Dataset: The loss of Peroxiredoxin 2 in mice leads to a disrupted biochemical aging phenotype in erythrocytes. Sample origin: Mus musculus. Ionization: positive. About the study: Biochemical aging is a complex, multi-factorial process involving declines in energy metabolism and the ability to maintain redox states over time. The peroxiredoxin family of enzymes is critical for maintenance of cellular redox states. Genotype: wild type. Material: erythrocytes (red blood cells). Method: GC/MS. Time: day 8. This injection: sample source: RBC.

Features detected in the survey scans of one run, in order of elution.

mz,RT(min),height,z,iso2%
103.0,16.15,6.0e4,-,-
57.1,16.15,5.8e4,-,-
219.2,16.15,7.8e4,-,-
97.0,16.15,7.1e4,-,-
222.3,16.16,6.3e4,-,-
357.1,16.16,6.4e4,-,-
253.0,16.17,7.8e4,-,-
269.2,16.17,6.3e4,-,-
145.9,16.17,9.6e4,-,-
251.0,16.17,8.3e4,-,-
131.3,16.17,6.4e4,-,-
117.1,16.17,7.8e4,-,-
313.2,16.17,6.2e4,-,-
149.2,16.18,7.4e4,-,-
72.3,16.19,2.4e5,-,-
220.7,16.19,6.7e4,-,-
266.2,16.19,8.7e4,-,-
431.3,16.19,6.2e4,-,-
146.3,16.20,1.1e5,-,-
205.9,16.20,1.6e5,-,-
97.2,16.20,8.5e4,-,-
132.1,16.21,7.3e4,-,-
190.3,16.21,1.0e5,-,-
343.3,16.21,6.1e4,-,-
340.7,16.22,1.7e5,-,-
249.0,16.22,9.6e4,-,-
192.1,16.22,8.0e4,-,-
267.5,16.22,1.3e5,-,-
195.2,16.23,6.7e4,-,-
280.0,16.23,8.7e4,-,-
265.1,16.24,1.4e5,-,-
135.0,16.24,8.9e4,-,-
77.1,16.24,7.6e4,-,-
248.6,16.24,7.4e4,-,-
145.5,16.24,6.1e4,-,-
264.8,16.24,8.9e4,-,-
176.2,16.25,7.3e4,-,-
146.8,16.25,2.3e5,-,-
415.1,16.25,9.8e4,1,24
210.1,16.25,9.4e4,-,-
117.1,16.25,5.9e4,-,-
192.0,16.25,1.2e5,-,-
431.3,16.26,9.2e4,-,-
249.1,16.26,8.7e4,-,-
176.6,16.27,7.9e4,-,-
279.1,16.27,7.2e4,-,-
251.2,16.27,5.9e4,-,-
96.5,16.27,8.5e4,-,-
193.5,16.27,7.8e4,-,-
340.2,16.27,7.6e4,-,-
253.0,16.27,6.0e4,-,-
401.2,16.28,6.2e4,-,-
266.2,16.29,7.0e4,-,-
132.3,16.29,6.6e4,-,-
194.1,16.29,6.3e4,-,-
134.1,16.29,6.0e4,-,-
324.3,16.29,5.9e4,-,-
251.0,16.30,8.9e4,-,-
145.2,16.30,7.8e4,-,-
133.9,16.30,6.2e4,-,-
354.8,16.31,7.7e4,-,-
104.3,16.31,7.0e4,-,-
59.1,16.32,9.6e4,-,-
326.1,16.32,8.1e4,-,-
78.1,16.32,7.1e4,-,-
72.1,16.32,1.5e5,-,-
339.2,16.32,6.5e4,-,-
356.2,16.33,7.3e4,-,-
190.3,16.34,8.1e4,-,-
146.4,16.34,1.0e5,-,-
429.1,16.35,1.6e5,-,-
328.0,16.35,9.2e4,-,-
249.0,16.35,8.7e4,-,-
204.2,16.35,8.1e4,-,-
132.6,16.36,1.1e5,-,-
163.1,16.37,8.3e4,-,-
145.9,16.37,6.0e4,-,-
265.1,16.37,1.1e5,-,-
78.2,16.37,6.7e4,-,-
344.2,16.37,6.3e4,-,-
280.2,16.37,1.4e5,-,-
310.0,16.37,1.1e5,-,-
55.1,16.37,8.4e4,-,-
149.3,16.37,6.8e4,-,-
129.1,16.38,2.3e5,-,-
310.6,16.38,1.5e5,-,-
134.9,16.38,1.1e5,-,-
96.9,16.38,9.4e4,-,-
95.3,16.38,8.6e4,-,-
190.2,16.38,7.1e4,-,-
400.2,16.38,6.7e4,-,-
197.2,16.38,6.7e4,-,-
128.1,16.38,6.3e4,-,-
82.4,16.38,5.8e4,-,-
130.9,16.38,8.8e4,-,-
400.9,16.38,7.8e4,-,-
57.1,16.38,5.8e4,-,-
75.0,16.39,1.9e5,-,-
279.9,16.39,8.4e4,-,-
69.2,16.39,6.2e4,-,-
103.0,16.39,1.0e5,-,-
329.1,16.39,6.0e4,-,-
324.6,16.40,1.0e5,-,-
401.1,16.40,6.0e4,-,-
193.1,16.40,2.5e5,-,-
267.0,16.40,1.5e5,-,-
162.7,16.40,6.7e4,-,-
293.3,16.41,7.9e4,-,-
72.2,16.42,2.4e5,-,-
309.4,16.42,7.4e4,-,-
117.1,16.42,6.4e4,-,-
268.1,16.42,8.1e4,-,-
328.2,16.43,7.1e4,-,-
177.1,16.43,1.0e5,-,-
237.2,16.43,7.7e4,-,-
119.0,16.44,8.2e4,-,-
59.0,16.44,7.0e4,-,-
97.2,16.44,6.6e4,-,-
249.0,16.44,8.8e4,-,-
194.1,16.44,7.2e4,-,-
415.1,16.45,7.9e4,-,-
431.3,16.45,6.8e4,-,-
176.0,16.45,6.0e4,-,-
264.8,16.45,7.2e4,-,-
428.6,16.45,6.4e4,-,-
189.1,16.46,6.1e4,-,-
416.1,16.46,6.6e4,-,-
251.0,16.47,8.0e4,-,-
355.1,16.47,1.8e5,-,-
163.1,16.47,7.7e4,-,-
269.0,16.47,6.2e4,-,-
357.1,16.47,5.8e4,-,-
145.8,16.48,8.6e4,-,-
210.2,16.48,8.0e4,-,-
145.1,16.48,6.5e4,-,-
74.3,16.48,1.2e5,-,-
97.0,16.48,7.2e4,-,-
326.1,16.49,1.4e5,-,-
324.6,16.49,9.4e4,-,-
278.6,16.49,6.3e4,-,-
323.4,16.49,6.5e4,-,-
356.2,16.49,6.9e4,-,-
279.6,16.50,6.8e4,-,-
131.1,16.50,1.0e5,-,-
339.7,16.50,7.2e4,-,-
117.0,16.51,7.4e4,-,-
327.1,16.51,1.4e5,-,-
204.2,16.51,9.6e4,-,-
399.1,16.51,6.4e4,-,-
279.1,16.52,7.9e4,-,-
415.3,16.52,7.7e4,-,-
71.4,16.52,7.0e4,-,-
265.1,16.52,1.6e5,-,-
267.5,16.52,8.5e4,-,-
195.1,16.52,6.4e4,-,-
179.0,16.53,6.2e4,-,-
204.4,16.53,9.4e4,-,-
312.7,16.53,7.0e4,-,-
87.1,16.53,6.2e4,-,-
103.0,16.54,6.6e4,-,-
431.3,16.54,6.1e4,-,-
205.9,16.54,1.8e5,-,-
59.1,16.55,6.6e4,-,-
146.2,16.55,9.9e4,-,-
192.1,16.56,1.1e5,-,-
72.4,16.56,1.8e5,-,-
203.9,16.56,7.9e4,-,-
119.1,16.56,7.8e4,-,-
430.2,16.57,8.9e4,-,-
162.9,16.57,6.2e4,-,-
343.1,16.57,1.1e5,-,-
96.8,16.57,8.6e4,-,-
132.4,16.57,7.4e4,-,-
326.0,16.57,9.8e4,-,-
71.1,16.57,8.8e4,-,-
115.0,16.57,7.3e4,-,-
279.4,16.57,6.0e4,-,-
223.2,16.58,7.3e4,-,-
204.5,16.58,6.8e4,-,-
221.2,16.59,1.6e5,1,-
356.2,16.59,1.0e5,-,-
324.3,16.59,6.9e4,-,-
205.2,16.59,1.7e5,-,-
268.1,16.60,9.1e4,-,-
145.1,16.60,6.0e4,-,-
203.2,16.60,7.5e4,-,-
71.9,16.61,1.0e5,-,-
115.0,16.61,9.5e4,-,-
97.2,16.61,7.9e4,-,-
59.1,16.62,7.7e4,-,-
161.0,16.62,6.0e4,-,-
135.0,16.62,8.5e4,-,-
95.6,16.63,1.2e5,-,-
132.1,16.63,6.3e4,-,-
190.2,16.63,6.4e4,-,-
279.0,16.63,6.3e4,-,-
146.5,16.64,1.5e5,-,-
134.1,16.64,7.7e4,-,-
268.2,16.64,8.8e4,-,-
131.3,16.64,5.9e4,-,-
269.1,16.65,7.4e4,-,-
146.1,16.65,9.5e4,-,-
179.0,16.65,7.8e4,-,-
77.0,16.65,6.6e4,-,-
415.0,16.66,1.0e5,-,-
340.1,16.66,8.1e4,-,-
295.2,16.66,6.3e4,-,-
430.2,16.66,8.5e4,-,-
211.1,16.66,7.4e4,-,-
280.4,16.67,1.0e5,-,-
134.8,16.67,9.0e4,-,-
219.2,16.67,6.5e4,-,-
342.7,16.67,6.1e4,-,-
222.3,16.68,6.5e4,-,-
251.2,16.68,6.1e4,-,-
265.3,16.69,1.2e5,-,-
266.5,16.69,1.0e5,-,-
329.1,16.69,5.9e4,-,-
131.7,16.69,6.8e4,-,-
134.0,16.69,6.0e4,-,-
197.2,16.69,6.2e4,-,-
415.2,16.70,8.5e4,-,-
249.1,16.70,1.0e5,-,-
266.2,16.70,9.4e4,-,-
203.1,16.70,5.8e4,-,-
96.2,16.71,1.8e5,-,-
146.4,16.71,1.3e5,-,-
96.8,16.71,7.9e4,-,-
115.1,16.71,7.5e4,-,-
328.1,16.71,6.5e4,-,-
222.0,16.71,5.9e4,-,-
149.1,16.71,7.7e4,-,-
292.9,16.72,5.8e4,-,-
355.6,16.73,1.5e5,-,-
280.3,16.73,1.0e5,-,-
95.3,16.74,1.1e5,-,-
195.2,16.74,6.5e4,-,-
204.4,16.74,9.2e4,-,-
253.0,16.75,8.1e4,-,-
336.8,16.75,6.0e4,1,-
326.9,16.76,1.1e5,-,-
146.1,16.76,9.9e4,-,-
117.0,16.76,6.9e4,-,-
265.1,16.76,1.4e5,-,-
118.9,16.77,6.3e4,-,-
133.8,16.77,6.2e4,-,-
133.2,16.77,2.1e5,-,-
179.2,16.77,6.2e4,-,-
326.1,16.78,7.9e4,-,-
148.1,16.78,1.3e5,-,-
220.0,16.78,7.0e4,-,-
204.0,16.78,6.5e4,-,-
279.9,16.79,7.2e4,-,-
149.1,16.79,1.1e5,-,-
401.2,16.79,9.0e4,-,-
194.1,16.79,6.2e4,-,-
163.0,16.79,6.1e4,-,-
77.1,16.79,6.7e4,-,-
251.2,16.80,7.8e4,-,-
59.2,16.80,6.3e4,-,-
133.8,16.80,5.8e4,-,-
415.0,16.80,6.9e4,-,-
55.1,16.80,5.9e4,-,-
267.1,16.81,1.8e5,-,-
253.1,16.81,6.2e4,-,-
95.2,16.81,6.0e4,-,-
103.0,16.81,6.5e4,-,-
339.4,16.82,8.7e4,-,-
264.7,16.82,8.6e4,-,-
265.5,16.82,7.3e4,-,-
329.0,16.83,7.2e4,-,-
59.0,16.83,7.1e4,-,-
415.3,16.83,6.6e4,-,-
96.8,16.83,6.5e4,-,-
204.1,16.84,1.0e5,-,-
223.2,16.84,8.1e4,-,-
295.2,16.84,7.8e4,-,-
59.4,16.84,6.6e4,-,-
195.1,16.84,7.4e4,-,-
87.0,16.85,8.1e4,-,-
131.2,16.85,6.0e4,-,-
72.0,16.85,1.3e5,-,-
266.5,16.85,7.3e4,-,-
146.1,16.85,6.0e4,-,-
203.2,16.86,6.5e4,-,-
340.2,16.86,6.4e4,-,-
190.5,16.86,7.8e4,-,-
328.2,16.87,5.8e4,-,-
252.7,16.87,8.0e4,-,-
132.2,16.87,6.3e4,-,-
414.9,16.88,6.7e4,-,-
280.6,16.88,1.9e5,-,-
194.1,16.88,9.4e4,-,-
204.1,16.88,8.3e4,-,-
195.2,16.88,8.1e4,-,-
210.6,16.89,6.1e4,-,-
95.5,16.89,1.2e5,-,-
253.2,16.89,7.0e4,-,-
327.1,16.90,1.8e5,-,-
206.2,16.90,1.7e5,-,-
57.0,16.90,6.4e4,-,-
119.1,16.91,1.2e5,-,-
324.7,16.91,8.3e4,-,-
162.8,16.91,7.7e4,-,-
71.3,16.91,6.7e4,-,-
95.1,16.91,6.2e4,-,-
141.4,16.91,5.9e4,-,-
146.6,16.91,1.4e5,-,-
431.2,16.92,5.8e4,-,-
118.2,16.92,6.8e4,-,-
96.1,16.93,2.4e5,-,-
415.2,16.93,9.8e4,-,-
179.1,16.93,6.1e4,-,-
279.0,16.93,6.0e4,-,-
132.2,16.93,7.0e4,-,-
204.9,16.94,1.1e5,-,-
197.2,16.94,8.2e4,-,-
96.9,16.94,7.6e4,-,-
92.9,16.94,5.8e4,-,-
72.3,16.94,2.5e5,-,-
77.1,16.94,9.9e4,-,-
326.3,16.94,8.7e4,-,-
192.1,16.94,1.2e5,-,-
489.1,16.95,6.8e4,-,-
269.1,16.95,6.6e4,1,-
325.1,16.96,1.7e5,-,-
177.1,16.96,8.5e4,-,-
265.2,16.97,1.3e5,-,-
135.1,16.97,1.2e5,-,-
340.2,16.97,7.0e4,-,-
355.5,16.97,6.8e4,-,-
194.5,16.97,6.2e4,-,-
204.0,16.97,6.1e4,-,-
205.2,16.98,1.5e5,-,-
356.2,16.98,9.1e4,-,-
146.3,16.98,9.0e4,-,-
78.1,16.98,6.8e4,-,-
313.1,16.98,6.6e4,-,-
283.2,16.99,1.9e5,1,-
222.5,16.99,6.4e4,-,-
251.1,16.99,6.7e4,-,-
131.4,16.99,6.3e4,-,-
149.0,17.00,7.3e4,-,-
265.0,17.00,1.2e5,-,-
223.0,17.01,6.2e4,-,-
132.8,17.01,1.5e5,-,-
177.1,17.01,9.8e4,-,-
197.2,17.01,6.8e4,-,-
118.6,17.01,6.4e4,1,-
249.2,17.01,8.5e4,-,-
415.2,17.01,7.0e4,-,-
219.3,17.02,6.4e4,-,-
280.4,17.02,1.8e5,-,-
267.1,17.02,1.7e5,-,-
340.5,17.02,9.1e4,-,-
95.3,17.03,6.7e4,-,-
133.4,17.03,9.7e4,-,-
328.1,17.03,6.6e4,-,-
268.1,17.03,6.4e4,-,-
131.0,17.04,9.7e4,-,-
354.7,17.04,8.0e4,-,-
210.3,17.04,7.8e4,1,24
269.1,17.04,7.7e4,-,-
280.1,17.04,7.5e4,-,-
190.2,17.04,6.9e4,-,-
103.0,17.04,6.6e4,-,-
72.0,17.05,9.8e4,-,-
96.0,17.05,2.5e5,-,-
177.1,17.06,9.3e4,-,-
430.1,17.06,9.0e4,-,-
220.8,17.06,7.4e4,-,-
205.0,17.06,2.0e5,-,-
192.5,17.06,1.4e5,-,-
264.8,17.06,9.5e4,-,-
78.0,17.06,7.0e4,-,-
339.1,17.07,6.2e4,-,-
279.5,17.08,6.3e4,-,-
55.1,17.08,5.8e4,-,-
266.1,17.09,6.0e4,-,-
146.2,17.09,1.2e5,-,-
401.1,17.10,8.3e4,-,-
326.6,17.10,7.5e4,-,-
223.0,17.10,6.4e4,-,-
431.1,17.10,6.4e4,1,-
253.1,17.10,5.9e4,-,-
59.1,17.11,8.8e4,-,-
222.2,17.11,6.1e4,-,-
189.3,17.11,6.0e4,-,-
295.1,17.11,6.0e4,-,-
204.1,17.11,9.9e4,-,-
176.9,17.11,6.5e4,-,-
415.1,17.11,9.0e4,-,-
179.1,17.12,6.0e4,-,-
356.1,17.13,8.5e4,-,-
267.2,17.13,1.1e5,-,-
103.0,17.13,6.4e4,-,-
204.7,17.14,8.2e4,-,-
344.1,17.14,6.1e4,-,-
76.8,17.14,6.1e4,-,-
145.3,17.14,6.0e4,-,-
